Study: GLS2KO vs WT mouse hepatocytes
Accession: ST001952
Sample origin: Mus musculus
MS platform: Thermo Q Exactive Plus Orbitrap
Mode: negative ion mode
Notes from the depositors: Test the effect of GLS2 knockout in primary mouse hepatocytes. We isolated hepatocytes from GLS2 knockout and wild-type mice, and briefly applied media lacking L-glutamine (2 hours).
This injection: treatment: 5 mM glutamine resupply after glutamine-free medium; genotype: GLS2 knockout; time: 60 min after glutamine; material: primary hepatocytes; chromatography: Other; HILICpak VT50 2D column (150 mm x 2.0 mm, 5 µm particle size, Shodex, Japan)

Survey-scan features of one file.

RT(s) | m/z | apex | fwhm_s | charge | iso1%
1015 | 316.9481 | 8.5e4 | 26 | - | -
1015 | 126.9515 | 7.5e4 | 4 | - | -
1015 | 126.9257 | 6.4e4 | 4 | - | -
1015 | 378.0399 | 4.7e4 | 21 | - | -
1015 | 253.8094 | 3.2e4 | 65 | - | -
1015 | 127.2544 | 2.9e4 | 9 | - | -
1016 | 157.0519 | 3.0e4 | 3 | - | -
1017 | 126.2130 | 6.8e4 | 4 | - | -
1019 | 127.0521 | 1.1e5 | 7 | - | -
1020 | 126.8852 | 6.7e4 | 8 | - | -
1022 | 126.9254 | 7.2e4 | 10 | - | -
1023 | 126.8852 | 1.0e5 | 5 | - | -
1023 | 126.9260 | 6.8e4 | 3 | - | -
1023 | 277.2701 | 4.7e4 | 11 | - | -
1024 | 134.0472 | 1.5e5 | 52 | - | -
1024 | 126.8584 | 7.1e4 | 18 | - | -
1024 | 262.8798 | 6.2e4 | 24 | - | -
1024 | 384.9357 | 5.1e4 | 20 | - | -
1024 | 398.8553 | 3.6e4 | 22 | - | -
1024 | 330.8676 | 3.2e4 | 24 | - | -
1024 | 157.0520 | 3.1e4 | 12 | - | -
1025 | 126.9345 | 3.1e4 | 6 | - | -
1026 | 126.8834 | 3.5e4 | 5 | - | -
1027 | 127.0519 | 1.8e5 | 4 | - | -
1027 | 127.2546 | 3.9e4 | 9 | - | -
1028 | 72.9931 | 8.5e4 | 13 | - | -
1028 | 276.3281 | 5.9e4 | 10 | - | -
1028 | 130.0408 | 5.0e4 | 58 | - | -
1028 | 98.8483 | 4.6e4 | 9 | - | -
1028 | 74.9422 | 4.3e4 | 10 | - | -
1028 | 112.8627 | 4.1e4 | 9 | - | -
1028 | 266.8143 | 3.2e4 | 29 | - | -
1028 | 68.0142 | 1.6e5 | 13 | - | -
1030 | 99.0496 | 3.9e4 | 14 | - | -
1030 | 113.1084 | 3.7e4 | 11 | - | -
1030 | 75.0751 | 3.5e4 | 26 | - | -
1031 | 126.9518 | 6.9e4 | 27 | - | -
1033 | 127.6018 | 1.2e5 | 4 | - | -
1033 | 126.2136 | 1.2e5 | 9 | - | -
1033 | 304.0028 | 1.1e5 | 30 | - | -
1033 | 72.9931 | 8.8e4 | 6 | - | -
1033 | 126.8584 | 8.3e4 | 16 | - | -
1033 | 126.8843 | 6.6e4 | 6 | - | -
1033 | 126.5562 | 6.2e4 | 16 | - | -
1033 | 385.9099 | 5.4e4 | 13 | - | -
1033 | 130.0407 | 5.2e4 | 11 | - | -
1033 | 126.9510 | 5.1e4 | 4 | - | -
1033 | 126.9257 | 4.8e4 | 7 | - | -
1033 | 117.0002 | 4.5e4 | 34 | - | -
1033 | 157.0520 | 3.8e4 | 10 | - | -
1033 | 89.0052 | 3.6e4 | 38 | - | -
1033 | 439.9779 | 3.4e4 | 10 | - | -
1033 | 127.2547 | 3.3e4 | 13 | - | -
1033 | 121.0295 | 3.3e4 | 26 | - | -
1033 | 126.9347 | 3.2e4 | 4 | - | -
1033 | 200.0565 | 3.0e4 | 12 | - | -
1034 | 371.9905 | 5.5e4 | 33 | - | -
1036 | 112.0517 | 4.8e4 | 135 | - | -
1038 | 127.6023 | 9.9e4 | 10 | - | -
1039 | 127.0522 | 1.1e5 | 5 | - | -
1039 | 145.8653 | 7.2e4 | 6 | - | -
1039 | 98.8483 | 5.3e4 | 8 | - | -
1041 | 512.1473 | 3.2e4 | 16 | - | -
1042 | 146.2262 | 7.5e4 | 8 | - | -
1042 | 99.0497 | 4.9e4 | 14 | - | -
1042 | 129.0193 | 3.1e4 | 28 | - | -
1042 | 68.0142 | 1.6e5 | 6 | - | -
1042 | 126.8847 | 9.3e4 | 4 | - | -
1042 | 126.9245 | 7.0e4 | 7 | - | -
1042 | 130.0407 | 4.1e4 | 5 | - | -
1042 | 215.0368 | 3.3e4 | 24 | - | -
1044 | 127.0525 | 6.8e4 | 7 | - | -
1044 | 226.8304 | 3.9e4 | 11 | - | -
1045 | 341.9225 | 2.5e5 | 117 | 1 | 7
1045 | 359.0454 | 2.2e5 | 15 | 1 | 10
1045 | 190.8847 | 1.7e5 | 34 | - | -
1045 | 317.9224 | 1.3e5 | 21 | - | -
1045 | 126.8587 | 8.4e4 | 7 | - | -
1045 | 188.9055 | 7.0e4 | 17 | - | -
1045 | 370.9129 | 6.6e4 | 17 | - | -
1045 | 127.2549 | 4.8e4 | 7 | - | -
1045 | 121.0295 | 4.5e4 | 21 | - | -
1045 | 353.0373 | 4.2e4 | 13 | - | -
1045 | 550.0615 | 3.9e4 | 16 | - | -
1045 | 299.9507 | 3.6e4 | 24 | - | -
1045 | 445.8350 | 3.1e4 | 19 | - | -
1045 | 375.0192 | 3.1e4 | 14 | - | -
1045 | 493.0069 | 3.0e4 | 19 | - | -
1045 | 126.9201 | 2.9e4 | 18 | - | -
1046 | 126.7597 | 1.7e5 | 9 | - | -
1046 | 343.1127 | 1.3e5 | 17 | 1 | 15
1046 | 486.9574 | 1.1e5 | 16 | 1 | 12
1046 | 528.0799 | 8.3e4 | 13 | - | -
1046 | 159.0107 | 6.6e4 | 9 | - | -
1046 | 508.9392 | 6.3e4 | 18 | - | -
1046 | 165.0193 | 6.0e4 | 15 | - | -
1046 | 365.0948 | 5.7e4 | 28 | - | -
1046 | 464.9756 | 5.6e4 | 16 | - | -
1046 | 506.0983 | 5.0e4 | 10 | - | -
1046 | 147.0429 | 4.8e4 | 20 | - | -
1046 | 534.1289 | 4.3e4 | 15 | - | -
1046 | 355.9382 | 4.3e4 | 16 | - | -
1046 | 244.0439 | 4.1e4 | 20 | - | -
1046 | 467.8166 | 3.8e4 | 19 | - | -
1046 | 556.1128 | 3.2e4 | 16 | - | -
1047 | 126.8844 | 6.4e4 | 8 | - | -
1048 | 72.9931 | 1.1e5 | 37 | - | -
1048 | 514.9884 | 3.5e4 | 21 | - | -
1048 | 296.9437 | 3.1e4 | 15 | - | -
1049 | 148.0501 | 1.0e5 | 17 | - | -
1049 | 126.9518 | 8.2e4 | 13 | - | -
1049 | 126.9252 | 8.1e4 | 22 | - | -
1049 | 126.8848 | 7.1e4 | 13 | - | -
1049 | 103.0594 | 5.5e4 | 24 | - | -
1049 | 254.8173 | 5.4e4 | 47 | - | -
1049 | 328.9101 | 4.4e4 | 37 | - | -
1049 | 427.0329 | 3.6e4 | 22 | - | -
1049 | 251.9892 | 3.5e4 | 26 | - | -
1049 | 157.0520 | 3.2e4 | 17 | - | -
1049 | 131.0349 | 4.8e4 | 22 | - | -
1050 | 126.8578 | 6.5e4 | 7 | - | -
1054 | 126.2139 | 1.1e5 | 13 | - | -
1055 | 126.9255 | 9.9e4 | 5 | - | -
1055 | 126.8852 | 7.0e4 | 5 | - | -
1056 | 78.9591 | 1.5e5 | 10 | - | -
1056 | 99.0495 | 6.5e4 | 4 | - | -
1056 | 178.9727 | 4.5e4 | 17 | - | -
1056 | 146.2261 | 4.3e4 | 6 | - | -
1056 | 277.2696 | 3.8e4 | 4 | - | -
1056 | 415.9595 | 3.0e4 | 36 | - | -
1057 | 98.8484 | 5.9e4 | 5 | - | -
1057 | 74.9423 | 4.9e4 | 5 | - | -
1057 | 75.0751 | 4.2e4 | 6 | - | -
1058 | 276.3287 | 4.3e4 | 6 | - | -
1058 | 112.8629 | 3.4e4 | 5 | - | -
1059 | 127.6025 | 9.6e4 | 7 | - | -
1060 | 126.8588 | 5.9e4 | 4 | - | -
1062 | 126.7597 | 1.4e5 | 4 | - | -
1062 | 120.0568 | 7.4e4 | 14 | - | -
1065 | 121.0295 | 3.2e4 | 6 | - | -
1065 | 126.9350 | 3.2e4 | 13 | - | -
1066 | 126.9252 | 5.9e4 | 4 | - | -
1066 | 127.2546 | 3.7e4 | 14 | - | -
1066 | 276.3282 | 3.6e4 | 5 | - | -
1066 | 157.0519 | 3.3e4 | 5 | - | -
1067 | 126.9347 | 3.1e4 | 12 | - | -
1069 | 126.8842 | 6.0e4 | 12 | - | -
1069 | 102.9568 | 3.8e4 | 132 | - | -
1070 | 126.9256 | 4.3e4 | 6 | - | -
1072 | 126.9246 | 7.4e4 | 4 | - | -
1075 | 127.6017 | 8.7e4 | 10 | - | -
1075 | 245.1142 | 7.9e4 | 18 | - | -
1077 | 68.0142 | 1.8e5 | 52 | - | -
1077 | 91.0302 | 4.6e4 | 33 | - | -
1077 | 127.0521 | 1.7e5 | 5 | - | -
1078 | 126.7583 | 2.6e5 | 7 | - | -
1079 | 126.8845 | 7.8e4 | 4 | - | -
1079 | 126.9248 | 6.5e4 | 5 | - | -
1079 | 276.3284 | 4.2e4 | 7 | - | -
1079 | 99.0496 | 3.8e4 | 13 | - | -
1079 | 98.8483 | 3.7e4 | 8 | - | -
1079 | 157.0519 | 3.3e4 | 5 | - | -
1080 | 134.0472 | 1.5e5 | 57 | - | -
1080 | 126.9517 | 7.4e4 | 6 | - | -
1080 | 126.5562 | 5.6e4 | 13 | 3 | 36
1080 | 131.0362 | 5.5e4 | 239 | - | -
1081 | 127.6023 | 9.2e4 | 13 | - | -
1081 | 126.2133 | 9.1e4 | 15 | - | -
1081 | 127.2544 | 5.0e4 | 4 | - | -
1082 | 72.9931 | 9.1e4 | 13 | - | -
1082 | 121.0295 | 3.4e4 | 20 | - | -
1083 | 126.9253 | 9.0e4 | 6 | - | -
1084 | 126.8851 | 9.8e4 | 5 | - | -
1084 | 126.8848 | 9.2e4 | 3 | - | -
1086 | 277.2701 | 4.3e4 | 6 | - | -
1086 | 158.0471 | 3.1e4 | 6 | - | -
1087 | 126.9516 | 7.4e4 | 7 | - | -
1087 | 318.7376 | 5.1e4 | 98 | - | -
1091 | 126.2140 | 8.9e4 | 4 | - | -
1091 | 126.8583 | 7.1e4 | 13 | - | -
1091 | 126.9256 | 6.8e4 | 10 | - | -
1092 | 126.9521 | 6.5e4 | 6 | - | -
1093 | 126.8844 | 4.9e4 | 8 | - | -
1096 | 127.6024 | 9.0e4 | 5 | - | -
1096 | 126.2132 | 9.0e4 | 5 | - | -
1096 | 126.9257 | 5.0e4 | 7 | - | -
1096 | 209.0698 | 3.1e4 | 9 | - | -
1097 | 72.9931 | 8.1e4 | 13 | - | -
1098 | 200.0177 | 6.1e4 | 17 | - | -
1098 | 99.0496 | 3.6e4 | 7 | - | -
1098 | 303.9065 | 3.2e4 | 20 | - | -
1098 | 75.0751 | 2.9e4 | 10 | - | -
1100 | 127.6019 | 1.1e5 | 4 | - | -
1100 | 88.0404 | 1.1e5 | 23 | - | -
1100 | 72.9931 | 1.1e5 | 13 | - | -
1100 | 221.9997 | 9.4e4 | 21 | - | -
1100 | 126.8580 | 7.5e4 | 4 | - | -
1100 | 281.9246 | 7.4e4 | 17 | - | -
1100 | 209.0697 | 6.0e4 | 6 | - | -
1101 | 126.2136 | 1.1e5 | 6 | - | -
